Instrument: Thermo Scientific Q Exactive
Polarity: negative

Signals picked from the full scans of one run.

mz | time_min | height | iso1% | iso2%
136.991 | 14.56 | 6.8e4 | - | -
106.041 | 14.56 | 6.2e4 | - | -
138.019 | 14.58 | 3.7e5 | - | -
136.892 | 14.58 | 2.3e5 | - | -
116.959 | 14.60 | 1.5e5 | - | -
86.025 | 14.60 | 1.1e5 | - | -
157.053 | 14.63 | 3.3e5 | - | -
76.970 | 14.63 | 1.9e5 | - | -
145.098 | 14.63 | 4.5e4 | - | -
162.940 | 14.65 | 1.7e5 | - | -
77.015 | 14.65 | 1.6e5 | - | -
96.969 | 14.65 | 8.6e4 | - | -
161.944 | 14.65 | 5.2e4 | - | -
117.955 | 14.65 | 4.7e4 | - | -
255.014 | 14.65 | 4.1e4 | - | -
96.977 | 14.68 | 8.0e4 | - | -
93.046 | 14.68 | 5.2e4 | - | -
236.918 | 14.70 | 1.3e5 | - | -
220.887 | 14.70 | 1.0e5 | - | -
270.003 | 14.70 | 8.8e4 | - | -
135.895 | 14.70 | 7.3e4 | - | -
318.864 | 14.70 | 6.3e4 | - | -
157.053 | 14.72 | 1.8e5 | - | -
189.013 | 14.72 | 1.5e5 | - | -
156.001 | 14.72 | 1.4e5 | - | -
278.929 | 14.72 | 1.0e5 | - | -
203.028 | 14.72 | 8.4e4 | - | -
116.972 | 14.72 | 8.1e4 | - | -
239.040 | 14.72 | 4.9e4 | - | -
302.890 | 14.72 | 4.7e4 | - | -
294.960 | 14.72 | 4.1e4 | - | -
154.940 | 14.72 | 4.0e4 | - | -
220.944 | 14.75 | 1.9e5 | - | -
144.975 | 14.75 | 1.1e5 | - | -
286.916 | 14.75 | 8.9e4 | - | -
130.060 | 14.75 | 6.0e4 | - | -
360.932 | 14.75 | 4.7e4 | - | -
145.970 | 14.75 | 4.2e4 | - | -
196.983 | 14.77 | 2.5e5 | - | -
100.985 | 14.77 | 1.4e5 | - | -
302.947 | 14.77 | 1.1e5 | - | -
162.960 | 14.77 | 7.9e4 | - | -
376.963 | 14.77 | 5.7e4 | - | -
336.971 | 14.77 | 5.6e4 | - | -
271.998 | 14.77 | 4.5e4 | - | -
101.981 | 14.79 | 2.6e5 | - | -
95.980 | 14.79 | 1.4e5 | - | -
195.906 | 14.79 | 1.1e5 | - | -
237.953 | 14.79 | 8.3e4 | - | -
283.028 | 14.79 | 8.1e4 | - | -
141.047 | 14.79 | 7.1e4 | - | -
240.992 | 14.79 | 6.3e4 | - | -
300.991 | 14.79 | 6.1e4 | - | -
139.023 | 14.79 | 6.0e4 | - | -
229.009 | 14.79 | 5.7e4 | - | -
248.072 | 14.79 | 5.1e4 | - | -
156.944 | 14.79 | 4.5e4 | - | -
344.958 | 14.82 | 3.2e5 | - | -
232.979 | 14.82 | 2.2e5 | - | -
101.024 | 14.82 | 1.8e5 | - | -
270.942 | 14.82 | 1.6e5 | - | -
313.171 | 14.82 | 1.4e5 | - | -
384.950 | 14.82 | 1.2e5 | - | -
178.983 | 14.82 | 1.2e5 | - | -
257.015 | 14.82 | 8.0e4 | - | -
140.987 | 14.82 | 7.0e4 | - | -
208.020 | 14.82 | 6.4e4 | - | -
294.000 | 14.82 | 6.2e4 | - | -
382.994 | 14.82 | 6.2e4 | - | -
290.023 | 14.82 | 5.4e4 | - | -
157.005 | 14.82 | 5.1e4 | - | -
187.097 | 14.82 | 4.8e4 | - | -
225.124 | 14.82 | 4.6e4 | - | -
140.997 | 14.84 | 3.4e5 | - | -
426.961 | 14.84 | 3.2e5 | - | -
352.945 | 14.84 | 2.7e5 | - | -
434.948 | 14.84 | 2.2e5 | - | -
524.995 | 14.84 | 2.0e5 | - | -
100.010 | 14.84 | 1.7e5 | - | -
224.999 | 14.84 | 1.7e5 | - | -
227.005 | 14.84 | 1.6e5 | - | -
235.181 | 14.84 | 1.5e5 | - | -
258.986 | 14.84 | 1.4e5 | - | -
98.975 | 14.84 | 1.2e5 | - | -
82.003 | 14.84 | 1.1e5 | - | -
168.066 | 14.84 | 8.9e4 | - | -
568.985 | 14.84 | 7.2e4 | - | -
166.983 | 14.86 | 4.2e5 | - | -
442.992 | 14.86 | 4.1e5 | - | -
141.037 | 14.86 | 3.3e5 | - | -
197.048 | 14.86 | 2.9e5 | - | -
508.964 | 14.86 | 2.9e5 | - | -
343.001 | 14.86 | 2.2e5 | - | -
352.213 | 14.86 | 1.9e5 | - | -
245.097 | 14.86 | 1.9e5 | - | -
265.075 | 14.86 | 1.5e5 | - | -
395.174 | 14.86 | 1.5e5 | - | -
282.057 | 14.86 | 1.5e5 | - | -
299.006 | 14.86 | 1.3e5 | - | -
156.998 | 14.86 | 1.3e5 | - | -
99.037 | 14.86 | 1.2e5 | - | -
198.074 | 14.86 | 1.1e5 | - | -
704.919 | 14.86 | 8.1e4 | - | -
117.001 | 14.86 | 7.9e4 | - | -
171.027 | 14.86 | 7.6e4 | - | -
244.113 | 14.86 | 7.5e4 | - | -
197.043 | 14.86 | 7.4e4 | - | -
548.956 | 14.86 | 6.9e4 | - | -
180.037 | 14.89 | 4.2e5 | - | -
598.954 | 14.89 | 3.7e5 | - | -
140.992 | 14.89 | 3.2e5 | - | -
672.970 | 14.89 | 2.9e5 | - | -
516.951 | 14.89 | 2.9e5 | - | -
201.020 | 14.89 | 2.6e5 | - | -
137.027 | 14.89 | 1.6e5 | - | -
262.876 | 14.89 | 1.4e5 | - | -
101.006 | 14.89 | 1.3e5 | - | -
267.090 | 14.89 | 1.2e5 | - | -
140.910 | 14.89 | 1.0e5 | - | -
215.015 | 14.89 | 9.5e4 | - | -
138.988 | 14.89 | 9.1e4 | - | -
507.007 | 14.89 | 9.0e4 | - | -
720.950 | 14.89 | 8.9e4 | - | -
381.009 | 14.89 | 8.5e4 | - | -
731.012 | 14.91 | 3.2e5 | - | -
590.967 | 14.91 | 2.7e5 | - | -
576.972 | 14.91 | 2.5e5 | - | -
141.040 | 14.91 | 2.3e5 | - | -
836.976 | 14.91 | 1.9e5 | - | -
565.968 | 14.91 | 1.9e5 | - | -
606.970 | 14.91 | 1.8e5 | - | -
639.957 | 14.91 | 1.3e5 | - | -
413.002 | 14.91 | 1.3e5 | - | -
582.979 | 14.91 | 1.3e5 | - | -
99.038 | 14.91 | 1.2e5 | - | -
222.982 | 14.91 | 1.1e5 | - | -
638.947 | 14.91 | 1.0e5 | - | -
119.059 | 14.91 | 6.6e4 | - | -
493.985 | 14.91 | 6.0e4 | - | -
118.969 | 14.93 | 4.1e5 | - | -
155.032 | 14.93 | 2.0e5 | - | -
647.971 | 14.93 | 1.8e5 | - | -
345.221 | 14.93 | 1.6e5 | - | -
494.969 | 14.93 | 1.5e5 | - | -
636.493 | 14.93 | 1.3e5 | - | -
446.063 | 14.93 | 1.3e5 | - | -
763.963 | 14.93 | 1.3e5 | - | -
432.047 | 14.93 | 8.6e4 | - | -
545.972 | 14.95 | 4.3e5 | 34 | -
740.978 | 14.95 | 2.5e5 | - | -
82.003 | 14.95 | 2.5e5 | - | -
754.973 | 14.95 | 1.8e5 | - | -
425.004 | 14.95 | 1.7e5 | - | -
350.044 | 14.95 | 1.6e5 | - | -
688.973 | 14.95 | 1.5e5 | - | -
113.993 | 14.95 | 1.3e5 | - | -
669.979 | 14.95 | 1.3e5 | - | -
729.975 | 14.95 | 1.1e5 | - | -
763.462 | 14.95 | 6.9e4 | - | -
658.976 | 14.98 | 4.4e5 | 14 | -
885.963 | 14.98 | 3.0e5 | - | -
504.970 | 14.98 | 2.9e5 | - | -
292.011 | 14.98 | 1.9e5 | - | -
751.982 | 14.98 | 7.0e4 | - | -
125.992 | 14.98 | 6.5e4 | - | -
874.485 | 15.00 | 3.0e5 | - | -
803.961 | 15.00 | 2.7e5 | - | -
471.008 | 15.00 | 2.5e5 | - | -
114.936 | 15.00 | 2.1e5 | - | -
331.000 | 15.00 | 1.8e5 | - | -
927.466 | 15.00 | 1.5e5 | - | -
364.060 | 15.00 | 1.5e5 | - | -
746.986 | 15.00 | 1.3e5 | - | -
98.975 | 15.00 | 7.5e4 | - | -
560.977 | 15.00 | 7.3e4 | - | -
662.998 | 15.00 | 4.7e4 | - | -
511.025 | 15.02 | 1.8e5 | - | -
198.975 | 15.02 | 1.7e5 | - | -
884.955 | 15.02 | 1.7e5 | - | -
344.810 | 15.02 | 1.6e5 | - | -
209.999 | 15.02 | 1.6e5 | - | -
180.931 | 15.02 | 1.4e5 | - | -
996.987 | 15.02 | 6.0e4 | - | -
470.024 | 15.03 | 3.6e5 | - | -
412.991 | 15.03 | 2.0e5 | - | -
262.877 | 15.03 | 1.3e5 | - | -
456.017 | 15.03 | 8.6e4 | - | -
722.460 | 15.03 | 7.6e4 | - | -
507.007 | 15.03 | 7.3e4 | - | -
227.202 | 15.03 | 5.7e4 | - | -
587.475 | 15.04 | 2.6e5 | - | -
183.013 | 15.04 | 1.8e5 | - | -
792.983 | 15.04 | 1.7e5 | - | -
755.993 | 15.04 | 1.3e5 | - | -
845.464 | 15.04 | 1.2e5 | 125 | -
927.968 | 15.05 | 1.8e5 | - | -
181.087 | 15.05 | 1.5e5 | - | -
426.736 | 15.05 | 4.9e4 | - | -
860.994 | 15.06 | 4.0e5 | - | -
534.493 | 15.06 | 4.0e5 | - | -
710.480 | 15.06 | 3.7e5 | - | -
669.478 | 15.06 | 2.7e5 | - | -
345.218 | 15.06 | 1.6e5 | - | -
802.952 | 15.06 | 1.4e5 | - | -
375.178 | 15.06 | 1.4e5 | - | -
968.470 | 15.06 | 8.1e4 | - | -
966.958 | 15.06 | 6.9e4 | - | -
305.077 | 15.06 | 6.5e4 | - | -
305.100 | 15.06 | 5.6e4 | - | -
512.986 | 15.07 | 3.3e5 | - | -
616.997 | 15.07 | 2.8e5 | - | -
265.016 | 15.07 | 2.4e5 | - | -
595.491 | 15.07 | 2.2e5 | - | -
721.959 | 15.07 | 1.9e5 | - | -
83.025 | 15.07 | 1.4e5 | - | -
918.976 | 15.07 | 1.4e5 | - | -
886.465 | 15.07 | 7.5e4 | - | -
97.026 | 15.07 | 7.3e4 | - | -
822.981 | 15.08 | 3.6e5 | - | -
141.124 | 15.08 | 1.9e5 | - | -
140.985 | 15.09 | 2.4e5 | - | -
125.993 | 15.09 | 1.4e5 | - | -
282.975 | 15.09 | 7.3e4 | - | -
904.983 | 15.10 | 2.4e5 | - | -
813.014 | 15.10 | 1.9e5 | - | -
140.798 | 15.10 | 1.8e5 | - | -
956.487 | 15.10 | 1.7e5 | - | -
344.812 | 15.10 | 1.7e5 | - | -
141.235 | 15.10 | 1.6e5 | - | -
781.503 | 15.10 | 1.5e5 | - | -
822.507 | 15.10 | 8.0e4 | - | -
639.956 | 15.10 | 7.2e4 | - | -
833.484 | 15.11 | 3.5e5 | - | -
717.018 | 15.11 | 2.5e5 | - | -
141.049 | 15.11 | 1.8e5 | - | -
690.993 | 15.11 | 7.8e4 | - | -
927.466 | 15.11 | 7.5e4 | - | -
915.986 | 15.12 | 5.4e4 | - | -
123.048 | 15.13 | 1.3e5 | - | -
914.985 | 15.14 | 4.0e5 | 72 | -
635.991 | 15.14 | 3.3e5 | - | -
155.032 | 15.14 | 2.4e5 | - | -
826.015 | 15.14 | 2.1e5 | - | -
837.995 | 15.14 | 2.0e5 | - | -
143.107 | 15.14 | 1.8e5 | - | -
141.044 | 15.14 | 1.5e5 | - | -
826.515 | 15.14 | 7.6e4 | - | -
292.003 | 15.15 | 2.3e5 | - | -
305.855 | 15.15 | 1.9e5 | - | -
967.966 | 15.15 | 1.8e5 | - | -
340.990 | 15.15 | 7.8e4 | - | -
135.045 | 15.15 | 7.3e4 | - | -
223.058 | 15.15 | 1.5e5 | - | -
770.975 | 15.15 | 7.3e4 | - | -
131.090 | 15.15 | 6.2e4 | - | -
751.982 | 15.16 | 1.8e5 | - | -
212.090 | 15.16 | 7.1e4 | - | -
892.027 | 15.17 | 3.8e5 | - | -
955.985 | 15.17 | 3.5e5 | - | -
987.011 | 15.17 | 2.3e5 | - | -
140.009 | 15.17 | 1.9e5 | - | -
785.514 | 15.17 | 1.8e5 | - | -
919.998 | 15.17 | 1.7e5 | - | -
942.996 | 15.18 | 1.6e5 | - | -
608.989 | 15.19 | 1.5e5 | - | -
949.018 | 15.19 | 8.5e4 | - | -
239.016 | 15.19 | 6.9e4 | - | -
633.538 | 15.20 | 3.2e5 | - | -
141.046 | 15.20 | 2.4e5 | - | -
867.016 | 15.20 | 2.3e5 | - | -
141.123 | 15.20 | 2.1e5 | - | -
703.513 | 15.20 | 1.6e5 | - | -
140.798 | 15.20 | 1.6e5 | - | -
129.092 | 15.20 | 8.8e4 | - | -
86.025 | 15.20 | 6.0e4 | - | -
628.477 | 15.21 | 2.7e5 | - | -
305.083 | 15.21 | 1.7e5 | - | -
198.074 | 15.21 | 5.9e4 | - | -
851.527 | 15.22 | 1.5e5 | - | -
387.112 | 15.22 | 1.5e5 | - | -
304.945 | 15.22 | 1.3e5 | - | -
364.978 | 15.22 | 6.8e4 | - | -
659.001 | 15.23 | 4.4e5 | - | -
362.982 | 15.23 | 3.3e5 | - | -
224.130 | 15.23 | 9.4e4 | - | -
504.996 | 15.23 | 8.9e4 | - | -
265.075 | 15.23 | 7.8e4 | - | -
223.068 | 15.23 | 5.3e4 | - | -
116.928 | 15.24 | 3.1e5 | - | -
669.478 | 15.24 | 2.3e5 | - | -
444.984 | 15.25 | 3.1e5 | - | -
512.986 | 15.25 | 2.2e5 | - | -
885.964 | 15.25 | 2.0e5 | - | -
526.987 | 15.25 | 1.8e5 | - | -
140.798 | 15.25 | 1.3e5 | - | -
319.038 | 15.25 | 7.9e4 | - | -
673.028 | 15.26 | 4.1e5 | - | -
867.016 | 15.26 | 2.6e5 | - | -
375.179 | 15.26 | 1.9e5 | - | -
140.980 | 15.26 | 1.8e5 | - | -
892.527 | 15.26 | 1.8e5 | - | -
113.993 | 15.26 | 8.2e4 | - | -
699.000 | 15.27 | 3.9e5 | - | -
837.997 | 15.27 | 2.8e5 | - | -
810.525 | 15.27 | 2.1e5 | - | -
674.980 | 15.27 | 7.0e4 | - | -
944.506 | 15.28 | 4.2e5 | - | -
225.994 | 15.28 | 3.7e5 | - | -
781.004 | 15.28 | 3.1e5 | - | -
717.018 | 15.28 | 2.7e5 | - | -
744.514 | 15.28 | 2.1e5 | - | -
472.003 | 15.28 | 2.1e5 | - | -
305.084 | 15.28 | 1.5e5 | - | -
186.038 | 15.28 | 7.0e4 | - | -
308.031 | 15.29 | 4.0e5 | - | -
82.002 | 15.29 | 2.0e5 | - | -
141.052 | 15.29 | 1.9e5 | - | -
949.017 | 15.29 | 1.9e5 | - | -
646.519 | 15.29 | 8.6e4 | - | -
839.547 | 15.29 | 7.2e4 | - | -
134.047 | 15.29 | 7.1e4 | - | -
227.087 | 15.30 | 1.7e5 | - | -
687.020 | 15.30 | 3.9e5 | - | -
915.486 | 15.30 | 2.9e5 | - | -
662.010 | 15.30 | 2.8e5 | - | -
140.982 | 15.30 | 2.4e5 | - | -
880.547 | 15.30 | 2.2e5 | - | -
826.516 | 15.30 | 2.0e5 | - | -
534.493 | 15.31 | 3.5e5 | - | -
728.523 | 15.31 | 2.1e5 | - | -
933.529 | 15.31 | 1.6e5 | - | -
781.505 | 15.31 | 1.5e5 | - | -
122.033 | 15.31 | 1.1e5 | - | -
587.475 | 15.31 | 8.3e4 | - | -
140.985 | 15.32 | 3.6e5 | - | -
141.047 | 15.32 | 2.8e5 | - | -
128.004 | 15.33 | 3.0e5 | - | -
304.963 | 15.33 | 2.0e5 | - | -
222.983 | 15.33 | 9.4e4 | - | -
223.057 | 15.33 | 7.7e4 | - | -
304.946 | 15.33 | 6.6e4 | - | -
576.998 | 15.34 | 3.7e5 | - | -
280.978 | 15.34 | 3.4e5 | - | -
554.015 | 15.34 | 2.1e5 | - | -
387.784 | 15.34 | 1.9e5 | - | -
470.357 | 15.34 | 9.1e4 | - | -
785.014 | 15.35 | 4.4e5 | - | -
646.019 | 15.35 | 4.3e5 | - | -
632.531 | 15.35 | 2.9e5 | - | -
388.275 | 15.35 | 1.9e5 | - | -
577.548 | 15.35 | 1.7e5 | - | -
703.011 | 15.36 | 3.5e5 | 61 | -
769.524 | 15.36 | 3.2e5 | - | -
306.198 | 15.36 | 1.9e5 | - | -
715.652 | 15.36 | 1.9e5 | - | -
260.998 | 15.36 | 7.4e4 | - | -
963.051 | 15.37 | 4.2e5 | - | -
945.009 | 15.37 | 2.6e5 | - | -
921.548 | 15.37 | 1.0e5 | - | -
563.012 | 15.38 | 3.8e5 | - | -
158.939 | 15.38 | 2.2e5 | - | -
662.511 | 15.38 | 1.8e5 | - | -
621.007 | 15.38 | 9.5e4 | - | -
72.072 | 15.38 | 6.2e4 | - | -
691.186 | 15.39 | 2.1e5 | - | -
838.498 | 15.39 | 8.3e4 | - | -
554.040 | 15.40 | 4.3e5 | - | -
905.010 | 15.40 | 4.1e5 | - | -
124.001 | 15.40 | 3.5e5 | - | -
714.432 | 15.40 | 2.2e5 | - | -
785.515 | 15.40 | 2.2e5 | - | -
140.008 | 15.40 | 2.1e5 | - | -
949.019 | 15.40 | 1.8e5 | - | -
223.916 | 15.40 | 9.5e4 | - | -
344.813 | 15.40 | 8.6e4 | - | -
974.028 | 15.41 | 4.2e5 | - | -
633.546 | 15.41 | 3.7e5 | - | -
619.019 | 15.41 | 3.5e5 | - | -
837.997 | 15.41 | 3.3e5 | - | -
908.018 | 15.41 | 2.6e5 | - | -
867.017 | 15.41 | 2.5e5 | - | -
157.011 | 15.41 | 2.4e5 | - | -
892.527 | 15.41 | 2.2e5 | - | -
715.644 | 15.41 | 2.1e5 | - | -
798.545 | 15.41 | 2.1e5 | - | -
962.548 | 15.41 | 2.0e5 | - | -
217.003 | 15.41 | 8.0e4 | - | -
632.525 | 15.42 | 3.6e5 | - | -
142.075 | 15.42 | 3.5e5 | - | -
616.997 | 15.42 | 2.5e5 | - | -
826.516 | 15.42 | 2.0e5 | - | -
744.012 | 15.43 | 4.4e5 | - | -
718.046 | 15.43 | 3.2e5 | - | -
701.022 | 15.43 | 2.3e5 | - | -
374.006 | 15.43 | 1.9e5 | - | -
186.038 | 15.43 | 1.7e5 | - | -
85.595 | 15.43 | 9.2e4 | - | -
674.538 | 15.44 | 4.4e5 | - | -
915.486 | 15.44 | 2.3e5 | - | -
813.014 | 15.44 | 2.2e5 | - | -
